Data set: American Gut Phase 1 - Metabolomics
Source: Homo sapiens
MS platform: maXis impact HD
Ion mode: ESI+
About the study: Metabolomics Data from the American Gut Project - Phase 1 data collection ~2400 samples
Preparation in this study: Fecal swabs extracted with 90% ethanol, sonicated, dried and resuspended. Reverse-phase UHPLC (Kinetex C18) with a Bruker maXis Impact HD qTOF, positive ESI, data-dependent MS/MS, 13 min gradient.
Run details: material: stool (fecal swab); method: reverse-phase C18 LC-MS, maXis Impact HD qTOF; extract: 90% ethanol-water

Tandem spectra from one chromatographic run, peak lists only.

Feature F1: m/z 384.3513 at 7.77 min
79.054: 7%;
109.105: 16%;
111.115: 10%;
114.092: 7%;
123.118: 19%;
139.105: 11%;
142.110: 11%;
203.049: 7%;
212.211: 8%;
214.029: 7%;
243.116: 7%;
254.244: 9%;
262.146: 6%;
268.267: 6%;
282.279: 9%;
303.301: 15%;
321.310: 9%;
338.249: 8%;
338.337: 100%;
339.339: 36%;
382.281: 10%;
384.351: 7%

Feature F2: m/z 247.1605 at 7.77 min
124.086: 100%;
125.091: 16%;
136.059: 5%;
148.085: 4%;
190.115: 5%;
206.144: 5%;
207.110: 4%;
230.094: 6%

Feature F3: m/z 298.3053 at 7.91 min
83.084: 10%;
84.079: 7%;
97.101: 7%;
147.118: 6%;
203.882: 5%;
235.132: 7%;
256.263: 100%;
256.897: 12%;
257.262: 10%;
298.307: 76%

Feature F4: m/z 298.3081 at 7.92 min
87.042: 5%;
97.099: 7%;
107.081: 4%;
134.101: 5%;
223.975: 6%;
238.240: 5%;
252.867: 3%;
252.910: 4%;
256.264: 100%;
257.266: 23%;
259.243: 3%;
274.271: 4%;
283.262: 4%;
296.295: 8%;
298.310: 75%

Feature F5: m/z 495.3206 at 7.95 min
98.982: 12%;
101.066: 7%;
117.086: 8%;
155.098: 7%;
175.112: 6%;
177.110: 7%;
221.134: 7%;
239.180: 8%;
265.160: 8%;
267.173: 9%;
267.260: 7%;
283.185: 12%;
311.293: 40%;
312.296: 11%;
325.102: 6%;
375.207: 6%;
398.062: 6%;
429.406: 6%;
433.241: 7%;
441.248: 10%;
473.315: 8%;
495.323: 100%

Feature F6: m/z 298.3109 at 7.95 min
84.078: 16%;
200.199: 14%;
216.180: 22%;
223.107: 14%;
238.246: 17%;
256.263: 100%;
257.264: 34%;
266.020: 22%;
270.981: 25%;
279.264: 14%;
280.302: 11%;
296.289: 29%

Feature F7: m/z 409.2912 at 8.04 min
83.083: 4%;
95.083: 6%;
143.028: 5%;
268.822: 6%;
292.151: 5%;
311.261: 8%;
311.301: 5%;
334.192: 6%;
390.121: 4%;
404.758: 5%;
407.315: 3%;
409.291: 100%

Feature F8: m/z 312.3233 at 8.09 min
75.027: 5%;
88.075: 5%;
95.085: 7%;
149.095: 5%;
170.047: 5%;
177.152: 5%;
202.886: 5%;
213.157: 6%;
270.267: 6%;
270.291: 7%;
285.275: 4%;
310.305: 10%;
312.323: 100%

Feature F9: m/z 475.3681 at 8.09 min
77.060: 4%;
98.982: 18%;
138.004: 4%;
139.150: 5%;
153.089: 8%;
155.017: 5%;
163.102: 6%;
209.101: 7%;
225.927: 6%;
283.258: 5%;
307.100: 6%;
311.294: 100%;
312.300: 43%;
316.040: 6%;
331.302: 5%;
418.258: 7%;
430.358: 7%;
435.373: 5%;
472.338: 8%;
473.281: 4%;
473.332: 4%;
473.385: 4%

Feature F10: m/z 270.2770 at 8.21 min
84.081: 8%;
85.097: 7%;
95.081: 6%;
137.115: 6%;
214.129: 4%;
215.183: 4%;
252.195: 4%;
270.279: 100%

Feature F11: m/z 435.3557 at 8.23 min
98.982: 100%;
109.061: 4%;
116.992: 3%;
159.113: 3%;
179.984: 3%;
180.980: 4%;
196.001: 7%;
196.972: 3%;
197.010: 4%;
199.004: 4%;
214.012: 3%;
227.200: 4%;
229.000: 11%;
265.129: 4%;
284.077: 6%;
297.104: 3%;
299.083: 5%;
311.293: 26%;
312.298: 3%;
352.186: 3%;
432.339: 3%;
433.297: 16%

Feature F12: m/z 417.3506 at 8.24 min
119.084: 6%;
135.086: 5%;
164.141: 5%;
311.293: 100%;
312.298: 13%;
313.303: 3%;
357.219: 3%;
360.366: 4%;
373.229: 3%;
377.269: 4%;
415.227: 11%;
415.311: 4%

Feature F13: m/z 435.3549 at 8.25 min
89.059: 4%;
91.054: 5%;
98.956: 5%;
98.983: 100%;
116.993: 9%;
123.044: 5%;
135.078: 3%;
178.998: 5%;
194.996: 4%;
197.016: 4%;
213.004: 3%;
214.004: 6%;
215.004: 5%;
229.001: 5%;
267.058: 3%;
267.093: 3%;
283.091: 3%;
295.115: 3%;
311.293: 11%;
312.292: 4%;
433.246: 3%;
433.298: 20%

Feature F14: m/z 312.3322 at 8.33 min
85.026: 76%;
165.163: 57%;
184.886: 49%;
268.300: 62%;
270.288: 70%;
277.198: 57%;
293.213: 100%

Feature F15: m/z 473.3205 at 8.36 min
75.099: 10%;
83.082: 9%;
164.979: 6%;
173.034: 20%;
230.998: 9%;
249.064: 24%;
249.153: 10%;
263.206: 6%;
292.248: 6%;
305.130: 61%;
306.131: 10%;
307.115: 9%;
308.143: 6%;
332.268: 9%;
361.193: 100%;
362.193: 26%;
362.295: 6%;
363.234: 7%;
417.253: 42%;
418.256: 27%;
439.327: 9%;
471.330: 45%

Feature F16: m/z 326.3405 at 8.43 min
109.104: 18%;
123.120: 9%;
153.090: 5%;
188.154: 4%;
196.170: 6%;
256.262: 5%;
284.295: 19%;
285.279: 7%;
291.185: 6%;
324.107: 5%;
324.331: 11%;
324.767: 9%;
326.336: 100%

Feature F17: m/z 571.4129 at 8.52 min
86.057: 8%;
87.043: 9%;
99.076: 7%;
115.109: 6%;
116.064: 5%;
141.065: 5%;
173.153: 15%;
175.134: 11%;
185.131: 7%;
191.171: 6%;
198.127: 5%;
214.155: 19%;
231.198: 8%;
232.187: 7%;
233.181: 19%;
275.108: 6%;
330.742: 6%;
347.277: 7%;
568.369: 7%;
568.422: 6%;
569.400: 100%;
571.404: 6%

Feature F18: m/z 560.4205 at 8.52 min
86.057: 21%;
87.047: 10%;
113.137: 14%;
115.107: 12%;
116.114: 10%;
117.089: 45%;
149.099: 11%;
173.156: 11%;
175.092: 9%;
175.129: 21%;
191.887: 9%;
204.149: 11%;
226.120: 8%;
233.169: 56%;
260.175: 14%;
291.219: 13%;
294.187: 9%;
459.844: 15%;
515.320: 21%;
557.325: 10%;
557.436: 100%;
558.442: 51%

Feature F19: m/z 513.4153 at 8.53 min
84.076: 32%;
89.057: 20%;
98.982: 16%;
117.090: 42%;
121.027: 13%;
208.909: 13%;
279.233: 12%;
283.266: 13%;
284.265: 14%;
284.292: 16%;
311.133: 14%;
331.167: 11%;
347.033: 15%;
456.332: 20%;
465.387: 20%;
493.597: 21%;
497.402: 13%;
510.559: 18%;
511.357: 100%;
511.833: 16%

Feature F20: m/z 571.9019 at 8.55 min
81.032: 25%;
101.097: 7%;
115.115: 9%;
117.091: 15%;
131.098: 6%;
144.096: 7%;
173.150: 8%;
181.803: 14%;
185.136: 21%;
231.155: 7%;
233.206: 7%;
243.175: 12%;
259.005: 9%;
264.195: 7%;
272.186: 7%;
330.248: 10%;
339.717: 7%;
374.371: 7%;
545.395: 7%;
569.405: 100%;
569.526: 7%;
570.128: 7%

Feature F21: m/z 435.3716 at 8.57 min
80.972: 3%;
98.983: 100%;
116.994: 10%;
182.997: 3%;
197.007: 2%;
198.986: 5%;
213.007: 6%;
214.009: 4%;
257.200: 2%;
267.169: 5%;
268.176: 2%;
433.299: 11%

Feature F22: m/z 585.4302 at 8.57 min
101.093: 10%;
107.082: 9%;
109.097: 11%;
117.090: 12%;
158.121: 8%;
175.134: 8%;
221.975: 9%;
232.187: 15%;
245.933: 7%;
252.923: 11%;
311.308: 20%;
332.881: 8%;
429.236: 9%;
433.092: 11%;
531.633: 11%;
558.013: 23%;
582.403: 100%;
582.835: 10%;
582.859: 11%;
582.902: 47%;
583.401: 15%;
585.437: 57%

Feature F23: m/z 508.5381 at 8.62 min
93.122: 10%;
99.079: 9%;
101.094: 11%;
173.084: 9%;
175.131: 12%;
177.120: 10%;
214.214: 7%;
226.222: 8%;
233.176: 8%;
255.101: 10%;
270.275: 7%;
298.791: 7%;
311.282: 7%;
352.361: 6%;
356.978: 6%;
421.279: 6%;
428.375: 9%;
445.338: 9%;
494.357: 8%;
505.276: 11%;
505.333: 7%;
508.543: 100%

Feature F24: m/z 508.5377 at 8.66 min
137.098: 5%;
180.901: 8%;
187.121: 6%;
198.914: 5%;
256.261: 6%;
257.264: 7%;
261.121: 3%;
267.139: 4%;
283.151: 6%;
303.072: 4%;
311.290: 6%;
327.209: 7%;
337.145: 6%;
382.752: 6%;
451.361: 6%;
481.023: 8%;
493.337: 5%;
505.348: 4%;
506.335: 5%;
508.544: 100%

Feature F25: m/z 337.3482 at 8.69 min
79.052: 18%;
85.101: 12%;
97.062: 11%;
98.983: 14%;
114.087: 12%;
121.096: 33%;
125.130: 27%;
126.096: 15%;
197.187: 17%;
198.179: 11%;
221.226: 18%;
337.349: 100%

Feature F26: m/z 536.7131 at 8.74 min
81.030: 14%;
87.043: 40%;
157.103: 16%;
175.132: 58%;
201.807: 14%;
203.125: 16%;
233.160: 22%;
233.186: 14%;
244.170: 20%;
255.163: 14%;
261.172: 31%;
281.290: 21%;
282.276: 100%;
283.281: 19%;
299.309: 23%;
300.309: 17%;
339.322: 26%;
355.081: 25%;
371.098: 17%;
517.318: 14%;
517.789: 18%;
533.367: 18%

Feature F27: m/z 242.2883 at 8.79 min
153.126: 85%;
179.104: 85%;
183.136: 67%;
226.180: 94%;
230.274: 100%

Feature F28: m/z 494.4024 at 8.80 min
98.983: 100%;
99.116: 5%;
116.993: 10%;
131.085: 6%;
133.090: 7%;
158.918: 5%;
164.919: 4%;
237.111: 4%;
267.175: 4%;
270.302: 6%;
283.142: 6%;
283.172: 5%;
310.198: 5%;
325.283: 4%;
434.355: 4%;
435.324: 8%;
435.357: 12%;
436.356: 7%;
453.320: 8%;
478.834: 5%;
492.428: 8%;
492.532: 5%

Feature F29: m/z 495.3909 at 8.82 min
95.083: 6%;
98.101: 5%;
98.982: 100%;
116.996: 8%;
120.968: 5%;
145.101: 4%;
187.038: 5%;
195.003: 5%;
203.121: 6%;
213.265: 6%;
259.237: 5%;
267.172: 40%;
286.187: 5%;
297.231: 5%;
377.157: 9%;
396.249: 5%;
435.359: 25%;
436.372: 8%;
438.254: 9%;
453.335: 5%;
457.343: 20%;
493.241: 5%

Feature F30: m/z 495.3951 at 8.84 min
80.974: 14%;
87.045: 5%;
98.983: 100%;
115.043: 6%;
116.993: 5%;
209.189: 5%;
267.169: 33%;
269.129: 4%;
271.313: 7%;
283.166: 4%;
289.155: 5%;
351.029: 4%;
416.659: 4%;
433.929: 4%;
435.360: 22%;
436.372: 13%;
437.220: 6%;
457.337: 17%;
457.834: 5%;
492.294: 5%;
493.248: 5%;
493.551: 5%

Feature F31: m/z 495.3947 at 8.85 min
98.983: 100%;
99.988: 7%;
156.988: 3%;
170.107: 4%;
233.107: 2%;
267.171: 16%;
268.156: 2%;
268.187: 6%;
375.237: 2%;
378.198: 2%;
381.330: 2%;
381.377: 2%;
435.354: 16%;
436.361: 5%;
457.338: 12%;
461.290: 3%;
476.413: 2%;
493.227: 8%;
493.331: 3%;
493.433: 3%;
493.508: 3%;
493.540: 7%

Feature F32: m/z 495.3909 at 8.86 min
87.041: 4%;
98.982: 100%;
116.995: 12%;
193.086: 2%;
267.172: 28%;
268.177: 2%;
286.171: 2%;
376.151: 3%;
435.361: 24%;
436.361: 5%;
457.343: 15%;
475.404: 3%;
493.222: 3%

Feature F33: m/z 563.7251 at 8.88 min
113.132: 9%;
117.089: 14%;
125.069: 9%;
168.071: 8%;
186.102: 8%;
186.123: 22%;
215.145: 20%;
219.057: 10%;
219.160: 10%;
223.214: 9%;
247.828: 9%;
263.256: 10%;
282.280: 59%;
299.304: 13%;
302.197: 10%;
310.309: 100%;
311.304: 11%;
322.739: 9%;
340.233: 9%;
360.211: 8%;
371.238: 11%;
561.326: 45%

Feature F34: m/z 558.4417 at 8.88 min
81.029: 8%;
90.975: 6%;
93.070: 7%;
98.983: 12%;
116.982: 6%;
117.092: 16%;
124.086: 100%;
126.947: 6%;
157.102: 14%;
176.144: 7%;
195.797: 7%;
215.152: 7%;
233.170: 11%;
264.176: 6%;
273.694: 8%;
279.726: 9%;
282.269: 9%;
487.294: 6%;
515.319: 8%;
539.262: 12%;
541.413: 6%;
543.283: 6%

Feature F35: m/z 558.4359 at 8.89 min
81.015: 7%;
81.030: 12%;
99.082: 11%;
115.073: 8%;
117.086: 35%;
123.091: 8%;
124.086: 100%;
125.057: 7%;
125.084: 18%;
157.106: 12%;
175.131: 25%;
186.123: 24%;
191.117: 8%;
215.143: 21%;
233.172: 15%;
245.916: 9%;
273.189: 11%;
283.262: 8%;
293.118: 8%;
319.163: 9%;
539.254: 20%;
555.405: 13%

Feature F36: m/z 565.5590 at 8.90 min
98.984: 13%;
117.090: 20%;
132.103: 11%;
143.104: 11%;
161.110: 17%;
175.129: 15%;
221.229: 17%;
282.277: 100%;
283.278: 20%;
284.272: 10%;
299.299: 25%;
300.308: 18%;
310.307: 92%;
327.344: 31%;
328.330: 13%;
331.211: 13%;
409.240: 12%;
445.260: 11%;
505.269: 13%;
562.414: 11%;
563.343: 36%;
563.380: 14%

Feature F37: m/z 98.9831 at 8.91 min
80.974: 11%;
98.983: 100%

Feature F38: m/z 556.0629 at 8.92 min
101.097: 13%;
115.071: 23%;
117.091: 62%;
124.085: 100%;
126.090: 11%;
145.082: 11%;
175.129: 20%;
186.123: 19%;
198.135: 12%;
198.906: 18%;
215.145: 15%;
220.992: 12%;
233.171: 17%;
235.809: 11%;
244.168: 21%;
291.181: 11%;
291.216: 26%;
331.228: 11%;
425.287: 11%;
552.634: 12%;
553.366: 11%;
554.431: 16%

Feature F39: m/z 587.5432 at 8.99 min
87.039: 4%;
98.982: 5%;
117.089: 13%;
180.188: 5%;
185.128: 5%;
213.159: 5%;
215.143: 6%;
224.130: 8%;
245.937: 11%;
247.831: 7%;
331.164: 5%;
371.221: 5%;
413.978: 7%;
419.119: 5%;
421.217: 5%;
442.329: 5%;
471.339: 5%;
512.337: 5%;
558.006: 18%;
584.433: 13%;
585.467: 18%;
587.549: 100%

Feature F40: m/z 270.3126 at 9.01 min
86.094: 36%;
234.023: 24%;
270.314: 100%

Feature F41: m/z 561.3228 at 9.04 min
99.083: 3%;
124.085: 29%;
176.128: 2%;
190.900: 5%;
195.205: 3%;
217.153: 2%;
279.228: 5%;
281.294: 16%;
282.278: 92%;
283.281: 5%;
299.305: 8%;
309.330: 18%;
310.244: 3%;
310.309: 100%;
311.305: 4%;
327.333: 14%;
328.360: 3%;
354.069: 4%;
559.363: 7%;
559.390: 8%;
559.510: 3%;
561.329: 20%

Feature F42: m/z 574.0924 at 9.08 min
81.029: 29%;
99.082: 13%;
117.090: 100%;
133.094: 11%;
157.103: 11%;
175.133: 35%;
176.136: 11%;
186.122: 25%;
192.873: 14%;
196.810: 20%;
197.121: 11%;
200.120: 11%;
215.141: 29%;
224.147: 11%;
233.171: 26%;
244.167: 18%;
277.183: 13%;
282.275: 14%;
447.281: 13%;
466.359: 15%;
541.364: 11%;
572.032: 18%

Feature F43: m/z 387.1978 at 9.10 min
149.043: 11%;
163.105: 7%;
223.066: 13%;
225.042: 6%;
299.149: 6%;
341.190: 16%;
342.194: 11%;
385.190: 8%;
385.264: 20%;
385.298: 8%;
387.197: 100%

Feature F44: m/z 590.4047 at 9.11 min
117.093: 7%;
175.127: 12%;
203.130: 7%;
233.169: 6%;
244.169: 13%;
246.974: 6%;
256.256: 5%;
286.859: 7%;
302.210: 8%;
302.720: 6%;
310.310: 43%;
311.294: 9%;
317.239: 5%;
327.314: 5%;
383.262: 8%;
438.268: 6%;
587.338: 6%;
587.428: 9%;
587.552: 100%;
588.439: 16%;
588.549: 42%;
590.400: 50%

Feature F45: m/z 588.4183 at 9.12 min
87.042: 84%;
124.006: 40%;
175.136: 37%;
182.011: 36%;
216.145: 42%;
233.176: 100%;
234.178: 43%;
244.168: 36%;
311.295: 43%;
319.079: 37%;
329.204: 47%;
334.250: 44%;
352.248: 36%;
353.057: 35%;
393.966: 63%;
496.832: 37%;
531.242: 59%;
538.989: 36%;
558.012: 86%;
586.062: 92%;
586.300: 45%;
586.383: 38%

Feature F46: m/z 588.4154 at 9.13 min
82.034: 43%;
112.067: 36%;
117.089: 100%;
145.899: 37%;
175.126: 33%;
186.124: 47%;
233.180: 47%;
273.186: 41%;
285.955: 37%;
302.199: 57%;
310.308: 36%;
325.092: 31%;
331.939: 41%;
343.071: 31%;
389.259: 47%;
467.257: 34%;
476.177: 43%;
486.352: 34%;
520.483: 33%;
558.022: 86%;
586.412: 51%;
586.907: 40%

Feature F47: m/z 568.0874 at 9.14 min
117.091: 8%;
175.132: 8%;
176.132: 2%;
233.174: 3%;
281.293: 18%;
282.277: 96%;
283.282: 23%;
299.306: 18%;
300.308: 7%;
302.836: 2%;
309.325: 15%;
310.310: 100%;
311.312: 18%;
312.314: 3%;
327.337: 13%;
328.344: 11%;
329.335: 2%;
565.567: 69%;
566.572: 34%

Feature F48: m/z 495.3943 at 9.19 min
82.996: 5%;
98.983: 100%;
116.995: 3%;
121.099: 4%;
187.043: 5%;
219.178: 4%;
267.174: 20%;
268.155: 3%;
289.155: 3%;
311.157: 4%;
347.320: 4%;
403.747: 4%;
435.253: 3%;
435.360: 14%;
436.370: 4%;
453.328: 7%;
454.336: 6%;
457.347: 7%;
493.212: 3%;
493.456: 5%;
493.545: 5%;
493.797: 4%

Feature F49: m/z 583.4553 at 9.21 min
81.029: 20%;
87.044: 23%;
88.044: 17%;
117.092: 33%;
186.129: 37%;
187.122: 17%;
207.146: 27%;
214.142: 22%;
215.138: 22%;
216.223: 19%;
247.834: 21%;
255.917: 23%;
257.142: 17%;
284.307: 20%;
335.260: 19%;
455.978: 19%;
536.275: 18%;
558.012: 51%;
580.548: 20%;
581.239: 27%;
581.405: 35%;
583.463: 100%

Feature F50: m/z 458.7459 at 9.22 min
104.994: 65%;
120.966: 65%;
155.021: 48%;
185.086: 100%;
188.976: 35%;
203.131: 76%;
242.123: 50%;
242.223: 54%;
263.198: 50%;
283.259: 41%;
289.152: 52%;
335.284: 48%;
395.305: 39%;
399.308: 46%;
412.172: 35%;
412.273: 46%;
417.152: 39%;
456.415: 78%;
457.216: 39%;
458.745: 39%

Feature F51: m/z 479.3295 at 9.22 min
80.974: 3%;
85.099: 3%;
87.040: 3%;
98.983: 100%;
116.992: 7%;
132.089: 3%;
133.085: 6%;
162.066: 3%;
167.069: 10%;
172.995: 3%;
177.091: 3%;
193.087: 3%;
227.204: 3%;
267.167: 21%;
268.175: 6%;
305.289: 4%;
387.358: 3%;
432.361: 8%;
435.358: 21%;
436.353: 6%;
477.316: 3%;
479.323: 22%

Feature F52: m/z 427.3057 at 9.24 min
117.053: 5%;
134.099: 8%;
138.063: 5%;
149.062: 6%;
149.096: 6%;
151.069: 7%;
164.113: 6%;
167.063: 6%;
179.107: 5%;
206.099: 6%;
207.100: 5%;
313.199: 8%;
329.205: 7%;
401.347: 6%;
425.377: 9%;
427.301: 100%

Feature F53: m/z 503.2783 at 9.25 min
75.095: 8%;
135.115: 5%;
239.106: 5%;
271.134: 6%;
347.160: 7%;
350.282: 9%;
407.163: 5%;
424.222: 6%;
438.089: 7%;
457.152: 5%;
457.274: 17%;
458.283: 4%;
501.340: 23%;
503.283: 100%

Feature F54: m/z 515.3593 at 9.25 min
111.109: 11%;
181.944: 5%;
185.939: 9%;
188.903: 6%;
189.018: 7%;
190.897: 15%;
207.063: 10%;
207.923: 8%;
255.257: 8%;
256.258: 19%;
264.850: 7%;
283.266: 8%;
285.259: 7%;
308.830: 8%;
325.155: 8%;
354.230: 7%;
395.318: 7%;
431.339: 6%;
512.522: 19%;
513.326: 7%;
513.510: 18%;
515.360: 100%

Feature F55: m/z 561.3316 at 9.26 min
124.086: 56%;
125.129: 3%;
139.145: 4%;
215.147: 3%;
254.777: 5%;
273.157: 3%;
281.295: 8%;
282.277: 67%;
283.279: 6%;
283.324: 3%;
296.289: 3%;
299.309: 14%;
300.305: 4%;
309.147: 3%;
309.326: 10%;
310.309: 100%;
311.311: 4%;
327.341: 7%;
515.316: 9%;
558.905: 5%;
559.384: 37%;
559.517: 6%

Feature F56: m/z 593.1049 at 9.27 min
99.080: 10%;
101.101: 12%;
115.072: 15%;
117.089: 35%;
146.109: 12%;
175.133: 100%;
176.134: 15%;
177.115: 12%;
186.122: 37%;
215.144: 21%;
235.154: 12%;
264.264: 15%;
273.186: 19%;
293.729: 11%;
299.319: 12%;
310.310: 31%;
332.214: 12%;
355.083: 10%;
371.230: 14%;
576.575: 19%;
577.576: 14%;
589.560: 15%

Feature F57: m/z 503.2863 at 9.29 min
125.095: 7%;
133.086: 7%;
304.970: 4%;
311.300: 6%;
312.295: 7%;
354.233: 6%;
399.238: 5%;
415.243: 6%;
458.343: 6%;
460.488: 4%;
476.409: 6%;
478.397: 5%;
501.339: 24%;
503.280: 100%

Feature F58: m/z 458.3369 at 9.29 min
171.019: 24%;
210.912: 23%;
225.036: 16%;
270.251: 13%;
281.137: 19%;
285.239: 13%;
289.983: 29%;
290.152: 14%;
399.290: 21%;
413.203: 14%;
415.266: 22%;
439.361: 14%;
455.336: 17%;
456.432: 14%;
458.341: 100%

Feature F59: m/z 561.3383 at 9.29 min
87.047: 4%;
124.086: 42%;
169.120: 3%;
171.112: 3%;
190.893: 3%;
218.193: 2%;
232.128: 3%;
281.292: 6%;
281.343: 3%;
282.278: 71%;
283.281: 3%;
285.141: 2%;
299.303: 9%;
309.331: 10%;
310.309: 100%;
327.334: 10%;
457.498: 3%;
516.316: 4%;
545.533: 3%;
558.258: 6%;
559.378: 50%;
559.517: 14%

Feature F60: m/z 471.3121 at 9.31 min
77.039: 89%;
98.982: 89%;
194.993: 86%;
203.180: 100%;
221.132: 100%;
269.871: 79%;
293.139: 100%;
306.815: 64%;
400.304: 68%;
454.253: 68%;
468.482: 71%;
469.311: 68%;
469.466: 68%
